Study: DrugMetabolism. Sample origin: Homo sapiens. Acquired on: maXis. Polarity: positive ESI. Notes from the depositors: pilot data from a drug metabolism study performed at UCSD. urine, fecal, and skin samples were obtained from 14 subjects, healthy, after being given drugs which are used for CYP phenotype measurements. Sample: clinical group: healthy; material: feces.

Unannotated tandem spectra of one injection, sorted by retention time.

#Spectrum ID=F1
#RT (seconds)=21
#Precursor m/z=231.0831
	98.982 | 11
	100.072 | 98
	116.962 | 11
	127.077 | 14
	149.003 | 12
	167.998 | 18
	168.105 | 19
	174.077 | 21
	179.010 | 12
	184.105 | 110
	193.014 | 13
	194.080 | 16
	201.041 | 18
	207.006 | 13
	209.118 | 12
	213.162 | 24
	218.769 | 16
	231.082 | 1000

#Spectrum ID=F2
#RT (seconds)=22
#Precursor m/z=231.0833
	100.073 | 72
	113.054 | 35
	114.085 | 41
	130.094 | 30
	132.962 | 27
	133.010 | 55
	172.100 | 24
	182.032 | 51
	184.105 | 78
	186.005 | 31
	188.127 | 34
	190.962 | 37
	206.958 | 51
	213.078 | 31
	214.075 | 27
	228.034 | 31
	229.067 | 27
	231.083 | 1000

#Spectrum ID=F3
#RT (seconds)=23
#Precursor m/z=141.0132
	85.062 | 80
	95.081 | 57
	99.041 | 101
	112.992 | 55
	113.015 | 63
	118.018 | 101
	129.023 | 78
	130.960 | 57
	131.970 | 138
	141.014 | 1000

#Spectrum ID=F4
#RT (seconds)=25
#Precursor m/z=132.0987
	86.090 | 1000
	87.096 | 151
	120.018 | 60
	132.098 | 846

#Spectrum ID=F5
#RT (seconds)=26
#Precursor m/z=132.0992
	85.959 | 41
	86.070 | 70
	86.092 | 1000
	87.093 | 87
	97.987 | 52
	104.959 | 46
	113.961 | 37
	122.014 | 159
	132.099 | 310

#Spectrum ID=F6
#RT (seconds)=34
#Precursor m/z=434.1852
	149.061 | 194
	169.095 | 100
	170.098 | 100
	210.158 | 68
	215.011 | 139
	218.096 | 74
	280.110 | 77
	304.114 | 113
	311.993 | 65
	312.965 | 61
	318.162 | 94
	360.407 | 65
	371.008 | 97
	375.061 | 71
	386.045 | 68
	391.985 | 68
	398.182 | 90
	434.189 | 1000

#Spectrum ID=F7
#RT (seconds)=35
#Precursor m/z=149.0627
	105.029 | 966
	123.115 | 793
	130.007 | 655
	132.003 | 759
	137.026 | 1000
	145.018 | 966

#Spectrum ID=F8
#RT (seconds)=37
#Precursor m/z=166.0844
	82.034 | 39
	84.954 | 162
	116.960 | 43
	120.078 | 1000
	121.081 | 147
	124.981 | 78
	125.980 | 46
	131.048 | 39
	143.995 | 63
	146.938 | 35
	149.042 | 45
	150.103 | 37
	166.083 | 938

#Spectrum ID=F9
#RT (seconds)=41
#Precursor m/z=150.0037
	105.031 | 456
	109.975 | 587
	118.965 | 565
	128.019 | 1000
	132.002 | 391

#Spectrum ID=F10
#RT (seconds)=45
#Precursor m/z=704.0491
	129.042 | 76
	250.118 | 42
	262.897 | 47
	339.018 | 76
	393.964 | 36
	468.952 | 38
	549.768 | 51
	583.016 | 45
	588.513 | 42
	622.043 | 42
	637.938 | 73
	643.943 | 67
	644.011 | 1000
	644.931 | 38
	645.017 | 183
	646.012 | 145
	655.718 | 45
	700.347 | 49

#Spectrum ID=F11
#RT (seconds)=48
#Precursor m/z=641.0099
	210.110 | 352
	327.202 | 333
	489.823 | 556
	500.814 | 315
	508.819 | 352
	531.199 | 370
	534.365 | 407
	550.151 | 481
	569.819 | 1000
	595.127 | 352
	602.013 | 370

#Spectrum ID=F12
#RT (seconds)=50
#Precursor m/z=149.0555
	88.073 | 91
	105.033 | 150
	131.047 | 62
	131.997 | 72
	149.057 | 1000

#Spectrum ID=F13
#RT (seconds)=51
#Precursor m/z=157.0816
	106.989 | 101
	125.002 | 103
	125.033 | 44
	128.946 | 65
	136.099 | 60
	142.984 | 93
	146.026 | 44
	157.080 | 1000

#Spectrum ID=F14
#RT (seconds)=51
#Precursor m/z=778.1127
	157.083 | 1000
	158.090 | 104
	173.092 | 69
	428.115 | 59
	457.782 | 94
	474.002 | 62
	497.218 | 62
	546.213 | 111
	594.707 | 73
	603.092 | 56
	622.025 | 104
	651.602 | 69
	652.604 | 66
	658.794 | 104
	680.841 | 59
	686.865 | 62
	717.810 | 132
	735.763 | 73

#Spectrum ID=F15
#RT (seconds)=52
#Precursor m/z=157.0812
	78.994 | 69
	98.978 | 75
	106.989 | 54
	116.057 | 46
	116.981 | 72
	120.026 | 87
	125.002 | 118
	125.990 | 54
	128.945 | 57
	131.949 | 54
	135.946 | 54
	142.980 | 77
	143.977 | 69
	145.030 | 103
	151.005 | 51
	153.059 | 87
	157.082 | 1000

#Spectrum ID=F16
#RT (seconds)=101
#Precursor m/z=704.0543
	313.943 | 54
	319.820 | 65
	365.123 | 56
	376.999 | 76
	463.893 | 79
	512.884 | 76
	522.747 | 56
	526.961 | 59
	551.919 | 68
	553.755 | 65
	555.921 | 62
	598.972 | 54
	602.991 | 54
	644.008 | 1000
	644.920 | 96
	645.013 | 327
	646.008 | 73
	685.975 | 62

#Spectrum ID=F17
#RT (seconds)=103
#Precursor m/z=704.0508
	84.903 | 42
	191.943 | 40
	398.029 | 62
	400.968 | 40
	535.264 | 69
	562.879 | 50
	567.358 | 67
	596.792 | 42
	598.812 | 42
	602.006 | 58
	622.685 | 34
	625.940 | 46
	639.867 | 42
	644.013 | 1000
	645.015 | 234
	646.008 | 38
	647.031 | 52
	648.861 | 40

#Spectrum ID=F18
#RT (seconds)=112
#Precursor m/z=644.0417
	183.102 | 536
	312.975 | 391
	351.950 | 522
	429.913 | 319
	502.904 | 348
	505.816 | 478
	524.949 | 319
	537.307 | 391
	545.576 | 333
	554.334 | 420
	575.539 | 304
	582.008 | 319
	602.017 | 1000
	602.074 | 362
	605.678 | 290
	630.999 | 377
	632.984 | 290
	640.998 | 869

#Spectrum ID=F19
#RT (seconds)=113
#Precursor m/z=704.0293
	83.015 | 69
	263.144 | 58
	280.925 | 73
	312.854 | 62
	405.091 | 44
	415.051 | 53
	443.844 | 64
	496.940 | 49
	528.928 | 60
	548.445 | 58
	552.727 | 51
	570.089 | 46
	592.133 | 62
	622.044 | 51
	642.958 | 51
	644.012 | 1000
	645.009 | 226
	671.813 | 60

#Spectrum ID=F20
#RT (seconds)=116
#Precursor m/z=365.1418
	229.039 | 28
	243.093 | 108
	303.917 | 43
	319.132 | 38
	320.890 | 52
	322.862 | 60
	327.999 | 47
	331.158 | 28
	334.092 | 45
	343.874 | 42
	349.024 | 33
	362.199 | 27
	365.137 | 1000

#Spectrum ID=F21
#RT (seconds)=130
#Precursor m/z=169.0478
	109.062 | 68
	134.009 | 56
	141.052 | 429
	169.047 | 1000

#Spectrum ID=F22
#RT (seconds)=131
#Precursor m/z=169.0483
	109.025 | 149
	111.005 | 72
	125.054 | 138
	141.051 | 580
	151.037 | 52
	169.047 | 1000

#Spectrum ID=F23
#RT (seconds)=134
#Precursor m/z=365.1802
	123.046 | 102
	191.060 | 226
	201.078 | 124
	205.030 | 113
	207.112 | 151
	225.064 | 86
	239.099 | 86
	243.199 | 113
	253.035 | 113
	259.001 | 118
	269.058 | 124
	286.047 | 167
	290.880 | 118
	321.941 | 156
	345.111 | 124
	346.027 | 113
	347.179 | 339
	365.177 | 1000

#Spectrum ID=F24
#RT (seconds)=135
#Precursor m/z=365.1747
	168.024 | 874
	170.857 | 969
	188.104 | 906
	213.094 | 1000
	243.102 | 718
	255.033 | 718
	255.106 | 500
	271.124 | 874
	304.977 | 531
	305.167 | 750
	305.202 | 531
	320.883 | 562
	343.883 | 687
	358.042 | 781
	363.165 | 781

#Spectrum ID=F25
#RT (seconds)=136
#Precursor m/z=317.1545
	97.023 | 66
	99.077 | 39
	111.036 | 39
	125.092 | 48
	149.058 | 1000
	150.059 | 195
	159.015 | 47
	173.127 | 66
	195.102 | 32
	197.070 | 34
	210.142 | 41
	220.798 | 61
	224.077 | 47
	225.096 | 34
	259.121 | 123
	264.950 | 68
	312.893 | 45
	317.153 | 81

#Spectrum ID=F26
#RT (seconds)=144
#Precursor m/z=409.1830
	124.039 | 141
	130.999 | 121
	154.055 | 79
	197.086 | 97
	203.048 | 221
	251.143 | 72
	253.997 | 72
	263.174 | 107
	278.171 | 97
	292.138 | 69
	292.897 | 131
	313.095 | 76
	323.194 | 93
	367.823 | 69
	371.111 | 110
	381.132 | 86
	407.191 | 689
	409.185 | 1000

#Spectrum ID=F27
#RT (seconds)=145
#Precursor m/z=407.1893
	178.971 | 80
	179.092 | 80
	181.048 | 87
	204.073 | 93
	207.051 | 70
	220.099 | 77
	249.109 | 103
	273.126 | 107
	283.004 | 90
	303.032 | 80
	324.939 | 73
	347.110 | 80
	349.178 | 100
	385.032 | 110
	386.393 | 97
	391.784 | 153
	405.237 | 83
	407.194 | 1000

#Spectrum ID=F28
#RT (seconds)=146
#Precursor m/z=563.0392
	212.098 | 53
	246.089 | 36
	267.143 | 36
	271.021 | 44
	293.015 | 1000
	293.094 | 82
	294.018 | 127
	295.017 | 120
	311.024 | 92
	321.055 | 78
	337.104 | 57
	348.970 | 40
	354.018 | 47
	411.014 | 44
	512.528 | 46
	547.154 | 39
	552.137 | 38
	561.071 | 40

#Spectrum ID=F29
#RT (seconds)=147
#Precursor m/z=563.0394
	196.117 | 84
	222.030 | 74
	254.106 | 71
	271.030 | 142
	293.015 | 1000
	311.026 | 96
	318.869 | 61
	337.109 | 206
	338.105 | 84
	386.100 | 61
	393.169 | 71
	412.227 | 69
	422.893 | 74
	485.283 | 66
	508.395 | 74
	527.237 | 59
	535.168 | 64
	558.227 | 66

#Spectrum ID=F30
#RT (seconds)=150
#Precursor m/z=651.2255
	130.061 | 68
	236.963 | 84
	255.067 | 52
	299.039 | 52
	309.093 | 58
	337.105 | 1000
	338.105 | 309
	339.110 | 104
	360.002 | 64
	366.141 | 56
	465.033 | 52
	472.114 | 66
	496.045 | 52
	558.182 | 54
	607.265 | 64
	621.024 | 78
	621.987 | 62
	649.305 | 64

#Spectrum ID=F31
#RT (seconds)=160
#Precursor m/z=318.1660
	80.050 | 83
	84.074 | 60
	86.089 | 49
	105.031 | 67
	123.033 | 51
	149.056 | 234
	150.058 | 176
	161.060 | 76
	167.067 | 62
	177.114 | 65
	207.103 | 67
	264.148 | 54
	265.151 | 65
	267.021 | 74
	280.145 | 87
	304.164 | 51
	305.166 | 65
	318.168 | 1000

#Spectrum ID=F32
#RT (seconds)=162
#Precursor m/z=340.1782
	105.029 | 178
	123.039 | 94
	137.089 | 57
	144.077 | 118
	155.068 | 60
	177.006 | 85
	225.111 | 88
	241.059 | 82
	261.072 | 100
	281.070 | 94
	294.985 | 60
	316.158 | 57
	326.071 | 100
	337.167 | 79
	338.065 | 76
	338.108 | 970
	338.173 | 109
	340.180 | 1000

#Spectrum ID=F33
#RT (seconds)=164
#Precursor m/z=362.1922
	128.067 | 36
	146.096 | 36
	163.074 | 69
	165.140 | 43
	177.057 | 30
	181.045 | 45
	197.060 | 38
	231.098 | 49
	274.046 | 53
	302.002 | 36
	303.244 | 33
	316.080 | 43
	319.101 | 56
	346.141 | 35
	352.195 | 31
	359.680 | 64
	360.173 | 41
	362.192 | 1000

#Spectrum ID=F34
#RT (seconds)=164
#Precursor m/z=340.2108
	105.026 | 68
	123.083 | 76
	133.083 | 355
	163.075 | 76
	175.038 | 73
	177.109 | 219
	178.082 | 76
	205.110 | 81
	209.130 | 68
	221.143 | 86
	224.079 | 81
	279.963 | 81
	297.119 | 96
	313.010 | 68
	316.005 | 91
	337.107 | 98
	338.109 | 1000
	338.153 | 73

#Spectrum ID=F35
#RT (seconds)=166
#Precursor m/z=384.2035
	102.049 | 28
	149.086 | 26
	159.012 | 21
	166.088 | 28
	167.085 | 22
	223.141 | 36
	227.076 | 26
	261.144 | 30
	287.893 | 22
	300.063 | 24
	317.082 | 26
	341.010 | 26
	359.982 | 22
	374.047 | 26
	381.186 | 30
	381.696 | 37
	381.721 | 25
	384.204 | 1000

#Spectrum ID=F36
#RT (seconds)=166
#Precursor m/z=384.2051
	123.112 | 29
	125.081 | 28
	139.106 | 32
	166.088 | 63
	210.107 | 27
	246.089 | 27
	285.006 | 35
	296.160 | 45
	303.112 | 30
	325.948 | 27
	334.345 | 34
	340.917 | 28
	364.193 | 29
	370.138 | 32
	373.218 | 39
	381.689 | 87
	382.196 | 61
	384.205 | 1000

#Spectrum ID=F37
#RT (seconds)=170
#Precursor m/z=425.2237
	112.083 | 361
	133.084 | 347
	134.075 | 389
	144.073 | 361
	155.118 | 347
	195.079 | 403
	219.128 | 389
	226.016 | 583
	260.099 | 389
	262.126 | 375
	286.098 | 444
	320.181 | 389
	347.991 | 347
	385.027 | 361
	386.996 | 403
	416.197 | 417
	423.193 | 514
	425.224 | 1000

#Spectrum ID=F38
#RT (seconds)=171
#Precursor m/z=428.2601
	80.050 | 119
	89.055 | 1000
	102.066 | 422
	105.095 | 160
	115.075 | 115
	124.078 | 148
	133.082 | 529
	137.020 | 123
	142.091 | 115
	146.088 | 242
	150.059 | 115
	155.105 | 115
	161.111 | 135
	177.113 | 824
	201.022 | 148
	209.154 | 131
	254.139 | 123
	305.114 | 143

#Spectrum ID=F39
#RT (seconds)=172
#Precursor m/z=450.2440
	89.054 | 18
	99.984 | 17
	144.074 | 17
	166.077 | 26
	188.102 | 36
	210.114 | 30
	255.144 | 18
	293.072 | 16
	325.134 | 23
	372.379 | 16
	374.215 | 16
	402.142 | 17
	407.058 | 34
	439.234 | 24
	447.203 | 19
	447.733 | 30
	448.246 | 21
	450.243 | 1000

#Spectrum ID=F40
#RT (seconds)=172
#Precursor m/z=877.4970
	247.133 | 116
	273.121 | 116
	350.109 | 112
	354.685 | 112
	419.142 | 95
	474.976 | 92
	495.553 | 160
	522.729 | 109
	524.127 | 105
	531.012 | 122
	653.679 | 167
	752.707 | 112
	776.963 | 146
	798.098 | 95
	800.977 | 99
	819.444 | 105
	835.334 | 122
	877.491 | 1000

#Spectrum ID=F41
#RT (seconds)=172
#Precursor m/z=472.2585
	89.055 | 23
	133.083 | 54
	144.075 | 38
	166.088 | 44
	188.107 | 38
	232.129 | 25
	254.142 | 41
	298.164 | 18
	309.912 | 19
	330.149 | 18
	365.153 | 22
	429.523 | 18
	439.751 | 24
	461.274 | 51
	461.766 | 25
	469.245 | 31
	469.750 | 77
	472.258 | 1000

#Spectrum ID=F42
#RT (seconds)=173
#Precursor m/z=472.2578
	89.054 | 34
	102.060 | 41
	116.074 | 33
	146.093 | 31
	147.063 | 39
	178.119 | 50
	188.103 | 31
	232.131 | 43
	285.030 | 33
	331.122 | 42
	378.106 | 41
	461.256 | 34
	469.253 | 61
	469.744 | 33
	469.797 | 33
	470.266 | 36
	470.672 | 32
	472.256 | 1000

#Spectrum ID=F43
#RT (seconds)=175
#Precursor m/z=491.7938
	87.038 | 526
	89.055 | 644
	90.060 | 424
	133.079 | 712
	166.087 | 475
	175.092 | 492
	188.103 | 831
	232.130 | 610
	237.104 | 458
	270.095 | 458
	293.231 | 441
	339.073 | 458
	371.105 | 576
	444.221 | 712
	445.127 | 559
	483.276 | 1000
	488.583 | 441
	491.792 | 644

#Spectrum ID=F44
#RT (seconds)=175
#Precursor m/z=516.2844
	89.053 | 20
	133.077 | 18
	166.095 | 20
	177.107 | 22
	188.103 | 29
	191.138 | 19
	208.093 | 20
	210.114 | 28
	233.077 | 31
	305.153 | 25
	307.258 | 18
	370.679 | 27
	461.767 | 23
	476.093 | 19
	496.147 | 19
	513.277 | 58
	514.263 | 25
	516.284 | 1000

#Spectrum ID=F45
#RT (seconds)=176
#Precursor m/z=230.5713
	105.030 | 1000
	106.034 | 109
	145.012 | 51
	149.058 | 216
	150.060 | 96
	160.997 | 56
	163.023 | 134
	178.997 | 209
	197.010 | 430
	198.006 | 34
	207.052 | 201
	208.055 | 37
	215.022 | 471
	216.025 | 31
	225.063 | 121

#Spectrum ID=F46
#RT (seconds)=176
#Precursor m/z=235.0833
	105.032 | 45
	233.077 | 1000
	235.084 | 771

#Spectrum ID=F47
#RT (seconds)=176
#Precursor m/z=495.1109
	133.081 | 51
	160.989 | 149
	177.115 | 46
	178.999 | 71
	215.021 | 123
	249.041 | 98
	267.052 | 471
	285.017 | 191
	285.065 | 641
	286.073 | 59
	301.098 | 60
	303.031 | 1000
	304.035 | 198
	305.028 | 221
	311.083 | 139
	459.132 | 859
	460.135 | 136
	493.179 | 99

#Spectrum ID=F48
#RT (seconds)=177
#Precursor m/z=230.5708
	105.029 | 1000
	106.035 | 110
	111.046 | 32
	145.017 | 75
	149.059 | 229
	150.059 | 197
	160.989 | 64
	161.994 | 37
	163.027 | 216
	179.000 | 147
	181.036 | 95
	197.012 | 377
	198.017 | 40
	207.053 | 193
	215.020 | 373
	216.026 | 50
	225.060 | 131

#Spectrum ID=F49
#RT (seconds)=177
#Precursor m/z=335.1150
	105.030 | 49
	230.070 | 1000
	231.071 | 60
	267.050 | 32
	285.065 | 47

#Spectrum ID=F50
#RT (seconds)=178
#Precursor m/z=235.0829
	105.031 | 57
	106.037 | 83
	145.013 | 62
	154.961 | 67
	175.028 | 52
	201.160 | 76
	213.950 | 76
	215.046 | 71
	233.046 | 69
	233.077 | 1000
	235.085 | 719

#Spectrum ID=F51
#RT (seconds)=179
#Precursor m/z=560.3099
	80.052 | 86
	89.053 | 129
	133.084 | 248
	144.072 | 41
	177.106 | 81
	221.141 | 58
	233.075 | 51
	239.151 | 41
	265.164 | 61
	267.061 | 36
	325.160 | 37
	337.116 | 43
	484.667 | 37
	516.821 | 36
	549.315 | 57
	557.825 | 62
	558.343 | 43
	560.312 | 1000

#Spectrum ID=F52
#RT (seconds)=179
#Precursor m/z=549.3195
	89.059 | 56
	133.083 | 81
	144.075 | 56
	188.104 | 34
	233.080 | 142
	337.105 | 1000
	338.110 | 213
	339.112 | 60

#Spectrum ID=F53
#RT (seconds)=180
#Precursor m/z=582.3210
	89.055 | 120
	166.091 | 35
	210.116 | 40
	232.137 | 28
	252.136 | 34
	256.151 | 30
	319.084 | 28
	399.065 | 31
	412.666 | 27
	449.084 | 29
	466.676 | 29
	541.826 | 33
	571.340 | 63
	571.836 | 33
	572.337 | 38
	579.320 | 43
	579.803 | 56
	582.324 | 1000

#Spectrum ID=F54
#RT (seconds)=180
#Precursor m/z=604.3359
	86.088 | 26
	89.054 | 47
	119.084 | 27
	166.087 | 31
	254.992 | 28
	320.188 | 26
	337.104 | 32
	364.083 | 29
	471.130 | 32
	495.048 | 36
	556.162 | 46
	593.858 | 27
	594.351 | 45
	600.203 | 32
	601.334 | 85
	601.865 | 83
	602.337 | 34
	604.337 | 1000

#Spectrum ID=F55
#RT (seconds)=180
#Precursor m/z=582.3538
	89.055 | 1000
	124.077 | 259
	133.081 | 482
	134.092 | 341
	146.092 | 237
	156.114 | 259
	177.101 | 363
	221.140 | 571
	244.191 | 274
	295.211 | 267
	355.142 | 259
	443.017 | 230
	487.881 | 230
	523.087 | 274
	560.349 | 237
	564.243 | 311
	579.354 | 341
	580.218 | 237

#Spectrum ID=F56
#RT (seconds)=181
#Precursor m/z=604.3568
	87.036 | 381
	89.053 | 1000
	102.066 | 352
	117.090 | 562
	133.074 | 352
	155.096 | 667
	168.102 | 524
	175.085 | 419
	177.108 | 638
	222.144 | 343
	243.148 | 343
	287.183 | 429
	381.120 | 324
	484.259 | 362
	495.542 | 343
	587.279 | 400
	601.311 | 429
	602.297 | 324

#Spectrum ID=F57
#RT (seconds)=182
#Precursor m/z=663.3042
	166.083 | 157
	273.123 | 157
	307.162 | 203
	325.116 | 167
	326.118 | 147
	337.115 | 252
	385.150 | 193
	490.206 | 232
	492.207 | 242
	510.217 | 154
	522.238 | 235
	523.229 | 167
	622.022 | 134
	629.401 | 157
	631.275 | 749
	632.276 | 683
	633.285 | 180
	663.301 | 1000

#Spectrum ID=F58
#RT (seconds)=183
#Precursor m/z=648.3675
	89.055 | 471
	133.082 | 243
	149.058 | 104
	155.097 | 240
	177.114 | 260
	199.123 | 87
	327.190 | 118
	328.058 | 90
	337.104 | 656
	395.102 | 113
	436.015 | 98
	464.190 | 87
	467.890 | 92
	487.330 | 92
	607.328 | 107
	645.028 | 113
	645.862 | 121
	648.360 | 1000

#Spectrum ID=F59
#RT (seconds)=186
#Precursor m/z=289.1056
	102.968 | 83
	168.039 | 72
	197.955 | 61
	223.007 | 58
	226.027 | 102
	231.069 | 116
	232.072 | 102
	235.116 | 61
	240.099 | 52
	245.103 | 47
	268.998 | 58
	279.113 | 69
	286.051 | 44
	289.105 | 1000

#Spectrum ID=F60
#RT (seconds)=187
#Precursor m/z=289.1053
	85.096 | 73
	114.059 | 80
	125.101 | 108
	145.049 | 70
	217.076 | 61
	228.123 | 64
	230.070 | 115
	231.060 | 70
	248.090 | 131
	251.163 | 83
	255.100 | 70
	264.920 | 61
	265.040 | 80
	273.141 | 54
	274.208 | 73
	283.939 | 67
	289.104 | 1000
